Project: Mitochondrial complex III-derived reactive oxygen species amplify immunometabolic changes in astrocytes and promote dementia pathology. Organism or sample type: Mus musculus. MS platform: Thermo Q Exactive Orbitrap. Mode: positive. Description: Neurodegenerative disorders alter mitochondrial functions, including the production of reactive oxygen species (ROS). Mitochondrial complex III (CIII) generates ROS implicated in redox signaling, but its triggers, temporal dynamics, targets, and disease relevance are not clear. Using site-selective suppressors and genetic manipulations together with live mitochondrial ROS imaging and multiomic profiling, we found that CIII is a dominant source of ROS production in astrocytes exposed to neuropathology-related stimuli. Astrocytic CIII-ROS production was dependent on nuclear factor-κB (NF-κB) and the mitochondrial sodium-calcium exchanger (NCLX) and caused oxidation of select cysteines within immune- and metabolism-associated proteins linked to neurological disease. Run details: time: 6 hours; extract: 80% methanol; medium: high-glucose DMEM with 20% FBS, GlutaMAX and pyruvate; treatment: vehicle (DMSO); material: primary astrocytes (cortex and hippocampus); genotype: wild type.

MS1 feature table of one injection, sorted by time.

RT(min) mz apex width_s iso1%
11.18 433.113 1.9e5 13 -
11.18 179.092 1.4e5 320 -
11.18 535.121 9.3e4 12 -
11.18 142.034 8.0e4 11 -
11.18 123.040 4.3e4 9 -
11.20 247.166 3.9e5 253 -
11.20 208.075 3.4e5 84 -
11.20 389.345 1.6e5 300 -
11.20 529.112 1.3e5 9 -
11.20 451.123 1.3e5 11 -
11.20 76.021 1.3e5 6 -
11.20 604.664 1.1e5 6 -
11.20 459.184 1.1e5 9 -
11.22 372.318 3.1e5 420 -
11.22 184.055 3.0e5 15 -
11.22 269.105 1.4e5 13 -
11.22 593.674 1.3e5 9 -
11.22 514.126 9.9e4 8 -
11.24 308.105 3.8e5 15 -
11.24 184.090 2.8e5 12 -
11.24 330.059 1.8e5 8 -
11.24 371.086 1.4e5 11 -
11.26 798.239 2.4e5 8 31
11.26 142.123 2.2e5 418 -
11.26 390.081 1.7e5 13 -
11.26 162.022 1.6e5 14 -
11.26 788.614 1.5e5 31 -
11.26 450.157 1.4e5 19 -
11.26 463.125 1.1e5 9 -
11.26 340.111 1.0e5 8 -
11.26 181.028 9.1e4 5 -
11.26 143.081 7.1e4 4 -
11.26 150.058 6.5e4 7 -
11.26 145.097 4.4e4 13 -
11.28 233.059 4.2e5 13 -
11.28 489.195 3.1e5 12 21
11.28 307.101 2.9e5 20 -
11.28 166.054 2.6e5 97 -
11.28 519.178 2.5e5 13 26
11.28 77.021 2.2e5 14 -
